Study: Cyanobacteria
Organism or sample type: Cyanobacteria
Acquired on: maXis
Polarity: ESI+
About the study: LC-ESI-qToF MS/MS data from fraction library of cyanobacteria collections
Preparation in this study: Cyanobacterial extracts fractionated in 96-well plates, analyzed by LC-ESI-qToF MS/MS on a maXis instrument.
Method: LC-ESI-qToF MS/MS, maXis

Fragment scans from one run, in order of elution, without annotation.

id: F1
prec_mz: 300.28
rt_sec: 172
mz_array: [48.66,108.00,140.14,141.15,155.15,170.08,171.12,209.16,212.95,233.64,235.17,237.92,240.24,240.98,242.12,257.29,263.08,263.73,264.00,264.23,264.72,272.44,281.23,282.00,286.13,300.11,300.28,300.58]
intensity_array: [0.027,0.039,0.126,0.033,0.044,0.029,0.038,0.042,0.038,0.028,0.059,0.030,0.030,0.056,0.044,0.033,0.031,0.071,0.042,0.031,0.031,0.033,0.028,0.030,0.036,0.033,1.000,0.028]

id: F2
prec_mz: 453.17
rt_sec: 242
mz_array: [189.95,295.19,323.23,341.16,352.27,360.82,380.74,399.25,429.91,453.08,453.17]
intensity_array: [0.040,0.047,0.039,0.033,0.046,0.038,0.043,0.036,0.034,0.041,1.000]

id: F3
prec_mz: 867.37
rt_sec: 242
mz_array: [378.89,437.19,453.17,454.17,455.17,455.41,456.17,593.85,608.78,758.70,766.72,778.83,798.67,800.71,824.94,829.88]
intensity_array: [0.067,0.065,1.000,0.323,0.244,0.067,0.044,0.065,0.079,0.088,0.070,0.069,0.062,0.084,0.072,0.067]

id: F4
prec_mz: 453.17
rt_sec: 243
mz_array: [128.07,152.56,187.00,202.38,218.63,223.90,231.11,282.94,303.47,319.17,337.17,357.85,376.07,388.91,425.41,453.17,453.55]
intensity_array: [0.020,0.021,0.026,0.021,0.019,0.023,0.022,0.019,0.020,0.026,0.019,0.020,0.022,0.019,0.018,1.000,0.013]

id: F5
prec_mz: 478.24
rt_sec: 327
mz_array: [170.96,174.09,242.93,277.93,327.21,360.70,363.19,473.12,476.30,478.23,478.49]
intensity_array: [0.093,0.079,0.066,0.068,0.070,0.106,0.089,0.095,0.061,1.000,0.066]

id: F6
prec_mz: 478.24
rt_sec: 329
mz_array: [168.10,199.13,231.21,262.92,298.95,320.11,364.21,387.95,392.11,447.19,452.14,464.44,476.29,476.62,478.17,478.23]
intensity_array: [0.016,0.016,0.017,0.019,0.016,0.016,0.018,0.016,0.017,0.017,0.022,0.018,0.020,0.027,0.018,1.000]

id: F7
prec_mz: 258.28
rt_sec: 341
mz_array: [113.13,133.09,133.11,147.12,152.16,180.14,180.99,181.16,207.18,240.27,255.20,256.18,256.30,258.28,258.32,258.41]
intensity_array: [0.043,0.050,0.044,0.046,0.050,0.041,0.039,0.041,0.046,0.040,0.042,0.049,0.188,1.000,0.042,0.042]

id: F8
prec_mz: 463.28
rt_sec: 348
mz_array: [155.10,166.09,205.01,219.09,254.14,315.23,325.02,348.17,384.10,389.21,401.17,440.14,453.81,460.78,463.07,463.16,463.28]
intensity_array: [0.125,0.099,0.094,0.094,0.125,0.085,0.090,0.116,0.099,0.097,0.111,0.094,0.111,0.087,0.111,0.151,1.000]

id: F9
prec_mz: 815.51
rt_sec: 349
mz_array: [112.89,217.11,226.95,251.19,417.29,419.18,420.19,421.23,540.95,583.89,658.95,682.86,745.86,788.85,815.14,815.51]
intensity_array: [0.050,0.043,0.043,0.036,0.033,0.071,0.051,0.035,0.049,0.039,0.034,0.050,0.035,0.039,0.038,1.000]

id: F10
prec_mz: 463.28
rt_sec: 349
mz_array: [185.08,226.95,242.99,254.99,259.05,261.13,316.19,330.91,397.20,401.17,440.15,460.33,460.44,460.76,461.39,461.74,463.28,463.39]
intensity_array: [0.066,0.064,0.057,0.063,0.070,0.055,0.054,0.053,0.051,0.067,0.102,0.061,0.058,0.088,0.057,0.060,1.000,0.076]

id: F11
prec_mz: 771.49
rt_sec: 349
mz_array: [158.96,184.07,196.01,199.14,226.95,287.16,306.13,362.92,372.16,381.16,403.23,421.20,430.91,431.95,498.90,566.89,575.08,723.71,768.51,768.55,769.52,771.49,771.59]
intensity_array: [0.104,0.032,0.037,0.032,0.131,0.035,0.033,0.072,0.040,0.032,0.035,0.035,0.063,0.036,0.025,0.042,0.042,0.042,0.031,0.034,0.022,1.000,0.050]

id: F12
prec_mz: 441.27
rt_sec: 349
mz_array: [100.07,198.80,209.12,226.95,308.88,359.16,363.19,371.16,372.16,373.16,375.23,438.50,439.22,441.17,441.26]
intensity_array: [0.046,0.060,0.052,0.108,0.051,0.061,0.051,0.169,0.047,0.050,0.055,0.047,0.052,0.050,1.000]

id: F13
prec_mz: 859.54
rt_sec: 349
mz_array: [156.07,243.93,288.92,440.16,444.74,466.53,502.88,532.34,611.15,629.75,727.46,727.52,766.76,781.49,798.79,813.78,817.41,820.96,855.58,859.19,859.54]
intensity_array: [0.070,0.063,0.072,0.058,0.085,0.052,0.072,0.058,0.065,0.075,0.058,0.075,0.070,0.062,0.060,0.060,0.062,0.062,0.105,0.067,1.000]

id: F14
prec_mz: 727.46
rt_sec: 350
mz_array: [122.95,229.11,328.25,352.13,362.91,386.25,419.19,467.55,628.21,672.91,676.12,681.36,702.40,725.43,727.38,727.46]
intensity_array: [0.032,0.027,0.029,0.028,0.025,0.033,0.029,0.036,0.030,0.035,0.030,0.028,0.039,0.024,0.027,1.000]

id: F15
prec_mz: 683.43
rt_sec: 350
mz_array: [161.02,183.10,200.10,208.20,226.95,291.16,331.19,357.14,479.11,570.28,597.32,651.90,652.90,668.07,683.17,683.43]
intensity_array: [0.031,0.031,0.028,0.031,0.043,0.032,0.030,0.027,0.027,0.032,0.045,0.025,0.026,0.028,0.028,1.000]

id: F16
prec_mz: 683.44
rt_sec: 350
mz_array: [141.10,158.97,204.00,226.95,228.14,247.12,271.15,361.24,408.17,419.18,470.86,541.93,597.32,599.35,617.44,670.90,677.72,680.48,681.09,681.42,683.44,683.63,683.83]
intensity_array: [0.017,0.015,0.014,0.014,0.013,0.017,0.011,0.016,0.014,0.016,0.013,0.021,0.041,0.016,0.014,0.016,0.014,0.031,0.017,0.014,1.000,0.013,0.013]

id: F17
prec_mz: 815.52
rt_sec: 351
mz_array: [226.95,244.23,306.13,419.18,419.22,420.19,421.18,466.53,546.81,561.11,606.27,636.89,663.78,684.42,739.42,740.78,786.23,810.61,811.39,812.57,813.42,813.57,815.22,815.51,815.64]
intensity_array: [0.030,0.046,0.031,0.132,0.065,0.034,0.036,0.034,0.030,0.034,0.040,0.033,0.033,0.058,0.035,0.045,0.030,0.050,0.037,0.053,0.024,0.030,0.048,1.000,0.043]

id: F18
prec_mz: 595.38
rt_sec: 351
mz_array: [215.09,227.12,261.09,273.13,287.15,314.28,317.21,319.16,326.93,373.16,398.90,441.26,448.51,479.50,498.94,507.12,509.24,509.28,510.29,523.28,547.00,551.32,556.36,558.75,562.47,576.49,579.88,583.45,592.37,592.54,593.34,593.85,595.20,595.38]
intensity_array: [0.041,0.031,0.030,0.028,0.037,0.031,0.030,0.023,0.031,0.031,0.031,0.030,0.044,0.030,0.033,0.034,0.026,0.027,0.031,0.070,0.032,0.031,0.040,0.029,0.028,0.034,0.027,0.034,0.027,0.028,0.030,0.029,0.030,1.000]

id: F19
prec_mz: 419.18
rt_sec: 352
mz_array: [149.02,200.10,216.91,226.94,229.09,242.12,258.89,267.09,275.84,321.14,395.65,417.24,419.18,419.28,419.35]
intensity_array: [0.066,0.086,0.049,0.063,0.062,0.060,0.060,0.056,0.052,0.052,0.062,0.060,1.000,0.331,0.060]

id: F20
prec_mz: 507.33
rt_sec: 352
mz_array: [112.05,127.04,139.11,143.06,155.07,184.13,199.10,211.03,211.11,215.09,227.08,227.25,243.12,245.13,262.91,331.19,371.16,381.19,382.21,397.21,415.47,421.22,436.25,439.16,447.94,463.17,476.31,492.52,507.14,507.25,507.33]
intensity_array: [0.040,0.043,0.041,0.049,0.037,0.042,0.040,0.041,0.045,0.051,0.037,0.061,0.039,0.037,0.038,0.038,0.037,0.031,0.039,0.046,0.049,0.100,0.025,0.078,0.044,0.044,0.062,0.042,0.039,0.045,1.000]

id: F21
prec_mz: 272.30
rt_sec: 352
mz_array: [51.38,112.64,135.00,135.05,145.11,172.65,178.45,183.11,199.12,208.18,225.24,230.11,254.29,270.16,270.31,272.29]
intensity_array: [0.060,0.071,0.060,0.048,0.068,0.063,0.060,0.052,0.049,0.048,0.052,0.049,0.055,0.084,1.000,0.173]

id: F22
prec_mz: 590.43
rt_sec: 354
mz_array: [172.08,177.11,191.11,226.97,247.20,248.21,291.24,331.16,349.31,363.16,393.12,439.15,453.12,455.13,460.34,460.86,531.61,534.63,558.33,573.40,574.40,588.41,590.42]
intensity_array: [0.561,0.610,0.427,0.671,0.537,0.451,0.622,0.427,0.780,0.463,0.488,0.439,0.439,0.476,0.585,0.585,0.524,0.463,0.549,0.927,0.829,0.439,1.000]

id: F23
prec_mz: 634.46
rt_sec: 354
mz_array: [147.08,158.96,226.95,230.93,233.11,235.13,242.99,243.12,271.15,287.30,291.22,294.94,319.17,323.15,362.93,363.16,371.16,430.91,432.94,480.81,495.57,498.89,500.67,510.78,553.29,559.63,569.36,573.30,617.43,631.45,632.04,632.84,634.45]
intensity_array: [0.375,0.609,1.000,0.273,0.305,0.688,0.320,0.281,0.375,0.352,0.297,0.367,0.336,0.320,0.445,0.320,0.250,0.773,0.414,0.289,0.438,0.250,0.328,0.375,0.305,0.375,0.523,0.273,0.289,0.359,0.305,0.391,0.695]

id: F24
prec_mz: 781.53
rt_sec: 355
mz_array: [158.96,242.92,260.91,301.16,363.94,371.16,372.16,382.30,430.92,434.87,439.15,447.89,464.90,507.16,550.87,575.14,643.15,648.78,650.74,718.16,738.78,779.32,779.46,779.50,781.53,781.80]
intensity_array: [0.157,0.106,0.083,0.090,0.077,0.053,0.139,0.071,0.110,0.079,0.059,0.073,0.094,0.073,0.073,0.077,0.073,0.073,0.071,0.077,0.071,0.055,0.090,0.063,1.000,0.079]

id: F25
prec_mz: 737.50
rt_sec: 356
mz_array: [226.95,260.07,268.99,283.19,294.94,369.90,382.31,396.86,405.16,430.91,463.89,520.82,579.35,601.34,652.87,702.91,729.32,735.48,735.52,737.51]
intensity_array: [0.042,0.061,0.096,0.064,0.060,0.069,0.058,0.055,0.047,0.047,0.055,0.060,0.068,0.063,0.089,0.071,0.058,0.102,0.069,1.000]

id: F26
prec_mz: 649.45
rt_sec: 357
mz_array: [158.96,243.95,249.11,312.88,326.88,376.25,397.30,430.92,447.90,552.76,563.24,595.03,614.86,615.89,647.28,649.45]
intensity_array: [0.056,0.043,0.050,0.044,0.044,0.052,0.051,0.043,0.049,0.045,0.044,0.050,0.047,0.058,0.035,1.000]

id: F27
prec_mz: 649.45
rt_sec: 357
mz_array: [113.14,162.94,226.95,264.13,270.87,293.16,306.89,309.16,349.18,351.37,437.28,447.90,456.85,516.61,521.81,612.29,647.44,647.50,649.32,649.45,649.56,649.62,649.70]
intensity_array: [0.032,0.039,0.037,0.030,0.028,0.026,0.031,0.043,0.039,0.034,0.030,0.033,0.036,0.036,0.021,0.045,0.023,0.039,0.047,1.000,0.026,0.037,0.019]

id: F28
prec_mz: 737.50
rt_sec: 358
mz_array: [185.09,200.96,226.95,325.81,362.93,399.08,430.91,500.96,553.86,634.87,665.43,704.60,734.54,735.16,737.50]
intensity_array: [0.083,0.099,0.103,0.258,0.069,0.101,0.083,0.126,0.094,0.085,0.099,0.092,0.092,0.069,1.000]

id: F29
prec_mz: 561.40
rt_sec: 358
mz_array: [140.96,147.12,158.96,215.10,252.09,282.88,292.95,349.18,355.15,513.40,527.81,558.82,559.34,559.39,561.14,561.40]
intensity_array: [0.068,0.098,0.081,0.066,0.097,0.068,0.088,0.052,0.082,0.084,0.077,0.068,0.088,0.116,0.063,1.000]

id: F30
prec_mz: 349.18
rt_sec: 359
mz_array: [183.12,215.10,270.32,290.19,349.18,349.23]
intensity_array: [0.054,0.054,0.070,0.066,1.000,0.064]
